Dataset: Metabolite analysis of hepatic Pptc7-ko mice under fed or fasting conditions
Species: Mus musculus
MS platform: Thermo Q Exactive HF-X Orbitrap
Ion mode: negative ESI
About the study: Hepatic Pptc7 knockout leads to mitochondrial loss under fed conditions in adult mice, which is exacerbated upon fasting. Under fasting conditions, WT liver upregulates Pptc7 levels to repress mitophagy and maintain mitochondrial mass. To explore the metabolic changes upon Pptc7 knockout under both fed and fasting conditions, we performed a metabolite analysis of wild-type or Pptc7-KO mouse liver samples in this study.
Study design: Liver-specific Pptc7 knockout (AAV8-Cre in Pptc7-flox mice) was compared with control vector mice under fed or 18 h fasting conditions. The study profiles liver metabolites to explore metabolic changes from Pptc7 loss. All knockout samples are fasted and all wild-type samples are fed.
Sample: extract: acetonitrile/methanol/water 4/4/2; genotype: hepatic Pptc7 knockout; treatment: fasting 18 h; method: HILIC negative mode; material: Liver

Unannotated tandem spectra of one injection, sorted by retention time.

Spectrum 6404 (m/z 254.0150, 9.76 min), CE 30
data = [(61.987,999)]

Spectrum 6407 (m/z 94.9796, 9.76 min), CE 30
data = [(76.969,999),(94.980,375)]

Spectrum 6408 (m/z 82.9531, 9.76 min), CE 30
data = [(66.958,34),(82.953,999)]

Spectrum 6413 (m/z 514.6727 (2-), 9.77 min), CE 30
data = [(78.958,999),(134.046,344),(158.924,65),(211.001,73),(272.957,70),(315.023,100),(339.078,76),(346.055,91),(357.089,77),(408.011,128),(603.324,104),(683.290,135),(686.141,82),(950.386,74)]

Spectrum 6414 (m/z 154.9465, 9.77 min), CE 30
data = [(59.013,999),(154.946,259)]

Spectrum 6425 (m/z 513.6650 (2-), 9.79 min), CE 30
data = [(78.958,999),(134.046,340),(158.924,61),(211.001,72),(272.957,71),(315.023,84),(339.078,82),(346.055,82),(357.089,78),(408.011,121),(601.308,98),(681.274,128),(686.142,82),(948.371,65)]

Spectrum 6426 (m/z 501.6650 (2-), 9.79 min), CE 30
data = [(78.958,999),(134.046,350),(158.925,61),(211.001,70),(272.957,77),(315.023,89),(339.078,78),(346.055,80),(357.089,76),(408.011,117),(577.308,88),(657.274,116),(686.141,61),(924.371,71)]

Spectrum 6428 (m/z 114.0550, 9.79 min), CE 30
data = [(66.034,13),(86.024,7),(114.055,999)]

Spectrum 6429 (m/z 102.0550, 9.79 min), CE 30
data = [(101.988,12),(102.055,999),(102.120,6),(102.124,6)]

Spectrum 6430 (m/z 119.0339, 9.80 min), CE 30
data = [(52.244,405),(55.462,438),(59.013,505),(61.987,999),(68.242,442),(70.356,419),(94.029,738),(107.279,582)]

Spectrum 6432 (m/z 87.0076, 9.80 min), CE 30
data = [(59.013,44),(72.992,70),(87.008,999)]

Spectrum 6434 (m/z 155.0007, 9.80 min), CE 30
data = [(59.013,999)]

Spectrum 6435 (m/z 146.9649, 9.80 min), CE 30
data = [(57.975,27),(61.987,999),(146.965,20)]

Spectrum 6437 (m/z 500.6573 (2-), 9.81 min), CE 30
data = [(78.958,999),(134.046,357),(158.925,64),(211.001,80),(272.957,70),(315.023,88),(339.078,83),(346.055,86),(357.089,82),(408.011,127),(575.293,106),(655.259,130),(686.142,76),(922.356,65)]

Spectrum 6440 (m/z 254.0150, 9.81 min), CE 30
data = [(61.956,20),(61.987,999)]

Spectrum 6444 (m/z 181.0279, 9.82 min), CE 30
data = [(151.017,999),(181.028,348)]

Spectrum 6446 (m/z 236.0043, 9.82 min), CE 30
data = [(59.013,35),(61.987,999),(142.998,67)]

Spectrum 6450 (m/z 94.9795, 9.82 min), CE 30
data = [(76.969,999),(94.980,365)]

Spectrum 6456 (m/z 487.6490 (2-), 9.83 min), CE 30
data = [(78.958,999),(134.046,370),(158.925,56),(211.001,79),(272.957,74),(315.023,88),(339.078,82),(346.056,87),(357.089,80),(408.011,120),(549.277,91),(629.243,121),(686.142,61),(896.340,66)]

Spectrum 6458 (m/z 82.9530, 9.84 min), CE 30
data = [(66.958,35),(82.953,999)]

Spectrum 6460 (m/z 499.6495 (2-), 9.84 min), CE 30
data = [(78.958,999),(134.046,315),(158.924,61),(211.001,68),(272.957,62),(315.023,78),(339.078,70),(346.056,70),(357.089,78),(408.011,102),(573.277,80),(653.243,99),(686.142,72),(920.340,54)]

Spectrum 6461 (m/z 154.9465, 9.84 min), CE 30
data = [(59.013,999),(154.946,251)]

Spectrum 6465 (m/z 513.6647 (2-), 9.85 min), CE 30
data = [(78.958,999),(134.046,313),(158.924,59),(211.001,75),(272.957,70),(315.023,81),(339.078,79),(346.055,76),(357.089,70),(408.011,110),(601.308,91),(681.274,119),(686.141,79),(948.371,60)]

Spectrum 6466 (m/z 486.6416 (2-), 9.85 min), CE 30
data = [(78.958,999),(96.969,53),(134.046,347),(158.924,61),(211.001,69),(272.957,65),(315.023,95),(339.078,73),(346.055,75),(357.089,84),(408.011,115),(547.261,80),(627.227,110),(686.141,66)]

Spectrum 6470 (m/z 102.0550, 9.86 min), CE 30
data = [(101.988,17),(102.055,999),(102.120,12),(102.124,5)]

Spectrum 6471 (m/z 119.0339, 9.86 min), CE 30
data = [(61.987,952),(87.033,524),(94.029,999),(101.067,632)]

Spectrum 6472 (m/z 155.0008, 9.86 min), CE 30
data = [(59.013,999),(136.936,21)]

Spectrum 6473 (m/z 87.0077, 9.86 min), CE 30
data = [(58.005,7),(59.013,38),(72.992,70),(84.992,5),(87.008,999)]

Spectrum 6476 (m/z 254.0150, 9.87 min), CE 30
data = [(61.956,29),(61.987,999)]

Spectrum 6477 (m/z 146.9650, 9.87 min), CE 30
data = [(57.975,43),(61.956,24),(61.987,999),(146.965,36)]

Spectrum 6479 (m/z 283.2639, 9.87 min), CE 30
data = [(201.025,20),(283.264,999)]

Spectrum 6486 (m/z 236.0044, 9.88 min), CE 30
data = [(59.013,39),(61.987,999),(142.998,50)]

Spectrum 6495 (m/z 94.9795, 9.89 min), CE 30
data = [(76.969,999),(94.980,360)]

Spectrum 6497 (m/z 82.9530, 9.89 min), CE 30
data = [(66.958,37),(82.953,999)]

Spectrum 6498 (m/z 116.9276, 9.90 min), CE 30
data = [(59.013,7),(99.925,98),(116.928,999)]

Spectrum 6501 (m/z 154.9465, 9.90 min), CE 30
data = [(59.013,999),(136.936,21),(154.947,283)]

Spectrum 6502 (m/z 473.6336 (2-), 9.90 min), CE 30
data = [(78.958,999),(96.969,54),(134.046,366),(158.925,63),(211.001,69),(272.957,72),(315.023,95),(339.078,68),(346.056,73),(357.089,78),(408.011,106),(521.246,76),(601.212,109),(868.308,53)]

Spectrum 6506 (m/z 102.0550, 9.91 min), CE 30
data = [(59.013,5),(102.055,999)]

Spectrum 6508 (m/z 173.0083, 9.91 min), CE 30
data = [(154.946,999)]

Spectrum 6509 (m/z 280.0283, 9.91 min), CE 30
data = [(75.008,40),(129.018,23),(177.040,91),(195.050,999)]

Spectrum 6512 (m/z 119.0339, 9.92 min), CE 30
data = [(50.076,427),(61.987,706),(85.887,572),(94.029,999),(111.078,448)]

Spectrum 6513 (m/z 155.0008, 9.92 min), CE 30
data = [(59.013,999),(136.936,25)]

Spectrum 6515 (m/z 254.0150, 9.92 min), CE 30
data = [(61.987,999)]

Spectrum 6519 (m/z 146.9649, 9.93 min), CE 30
data = [(61.987,999)]

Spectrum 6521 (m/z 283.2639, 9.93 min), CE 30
data = [(201.025,16),(283.264,999)]

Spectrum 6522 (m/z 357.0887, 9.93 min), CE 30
data = [(78.958,999),(96.969,235),(357.089,620)]

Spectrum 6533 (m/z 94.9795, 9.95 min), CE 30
data = [(76.969,999),(94.980,351)]

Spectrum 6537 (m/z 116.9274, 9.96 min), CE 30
data = [(99.925,102),(116.928,999)]

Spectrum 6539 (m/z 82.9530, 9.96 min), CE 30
data = [(66.958,34),(82.953,999)]

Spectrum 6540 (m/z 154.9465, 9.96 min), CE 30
data = [(59.013,999),(154.946,292)]

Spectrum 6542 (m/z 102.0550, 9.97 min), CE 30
data = [(61.987,10),(102.055,999)]

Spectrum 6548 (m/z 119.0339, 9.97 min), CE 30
data = [(61.987,661),(93.033,789),(94.029,999),(107.139,626)]

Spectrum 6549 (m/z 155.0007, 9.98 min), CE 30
data = [(58.983,21),(59.013,999),(136.936,23)]

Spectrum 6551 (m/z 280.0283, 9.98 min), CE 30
data = [(75.008,43),(129.018,21),(177.040,85),(195.050,999)]

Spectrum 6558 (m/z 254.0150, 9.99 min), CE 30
data = [(61.987,999)]

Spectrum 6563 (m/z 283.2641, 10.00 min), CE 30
data = [(201.025,14),(283.264,999)]

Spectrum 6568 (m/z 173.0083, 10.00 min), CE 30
data = [(154.947,999)]

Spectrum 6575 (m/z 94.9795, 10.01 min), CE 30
data = [(76.969,999),(94.980,363)]

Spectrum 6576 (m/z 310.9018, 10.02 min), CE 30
data = [(232.924,22),(274.881,999),(292.891,580)]

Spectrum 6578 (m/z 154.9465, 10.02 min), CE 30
data = [(58.983,22),(59.013,999),(136.936,24),(154.946,306)]

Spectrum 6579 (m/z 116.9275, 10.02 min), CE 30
data = [(99.925,100),(116.927,999)]

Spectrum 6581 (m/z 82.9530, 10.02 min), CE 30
data = [(66.958,37),(82.953,999)]

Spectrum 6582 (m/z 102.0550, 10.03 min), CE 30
data = [(59.013,10),(61.987,9),(102.055,999)]

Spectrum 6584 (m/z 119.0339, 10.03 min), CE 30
data = [(58.971,740),(60.700,860),(65.636,669),(72.470,751),(92.980,825),(94.029,999),(107.276,921)]

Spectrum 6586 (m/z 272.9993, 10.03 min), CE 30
data = [(61.987,22),(116.927,999),(124.006,213),(126.002,156),(254.872,68)]

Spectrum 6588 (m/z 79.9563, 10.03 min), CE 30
data = [(79.910,14),(79.956,999),(80.001,7),(80.004,6)]

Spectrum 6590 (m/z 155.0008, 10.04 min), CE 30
data = [(59.013,999)]

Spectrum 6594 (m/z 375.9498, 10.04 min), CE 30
data = [(124.006,999)]

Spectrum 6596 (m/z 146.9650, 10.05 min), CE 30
data = [(57.975,26),(61.987,999),(146.965,20)]

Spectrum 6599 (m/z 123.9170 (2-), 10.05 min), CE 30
data = [(64.969,31),(79.956,999),(80.964,24),(106.980,54)]

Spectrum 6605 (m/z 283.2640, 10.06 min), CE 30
data = [(124.006,10),(283.264,999)]

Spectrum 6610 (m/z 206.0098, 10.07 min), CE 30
data = [(119.975,24),(124.006,999)]

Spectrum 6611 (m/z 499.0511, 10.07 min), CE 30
data = [(124.006,999),(249.022,141)]

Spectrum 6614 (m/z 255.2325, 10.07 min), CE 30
data = [(254.967,7),(255.233,999)]

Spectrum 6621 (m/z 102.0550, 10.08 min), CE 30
data = [(59.013,5),(102.055,999)]

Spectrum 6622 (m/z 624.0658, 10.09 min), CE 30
data = [(124.006,999),(249.022,580)]

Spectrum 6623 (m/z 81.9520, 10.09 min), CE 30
data = [(81.904,9),(81.952,999),(81.960,129),(82.029,19)]

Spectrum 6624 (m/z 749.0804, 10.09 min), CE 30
data = [(124.006,415),(249.022,999)]

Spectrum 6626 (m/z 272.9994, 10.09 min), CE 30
data = [(116.927,441),(124.006,999),(126.002,889),(126.010,119),(273.000,22)]

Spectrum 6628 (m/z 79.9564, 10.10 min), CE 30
data = [(79.910,8),(79.956,999)]

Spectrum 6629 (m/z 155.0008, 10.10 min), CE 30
data = [(59.013,999)]

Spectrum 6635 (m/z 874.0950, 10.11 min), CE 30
data = [(124.006,367),(249.022,999),(374.036,32)]

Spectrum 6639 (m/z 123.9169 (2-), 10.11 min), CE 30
data = [(64.969,26),(79.956,999),(106.980,47),(123.917,49)]

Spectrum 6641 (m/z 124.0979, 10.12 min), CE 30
data = [(79.956,999),(80.964,23),(106.980,41)]

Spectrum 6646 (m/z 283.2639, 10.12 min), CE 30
data = [(124.006,8),(283.264,999)]

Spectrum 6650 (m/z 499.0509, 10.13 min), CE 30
data = [(124.006,999),(249.022,119)]

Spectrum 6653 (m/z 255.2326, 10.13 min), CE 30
data = [(255.233,999)]

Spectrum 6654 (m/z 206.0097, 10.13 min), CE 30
data = [(119.975,38),(124.006,999)]

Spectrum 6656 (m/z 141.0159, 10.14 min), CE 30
data = [(59.013,999),(99.030,20),(141.020,48)]

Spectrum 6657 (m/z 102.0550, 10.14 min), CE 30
data = [(59.013,6),(102.055,999)]

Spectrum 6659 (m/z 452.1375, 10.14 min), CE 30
data = [(79.956,24),(124.006,999)]
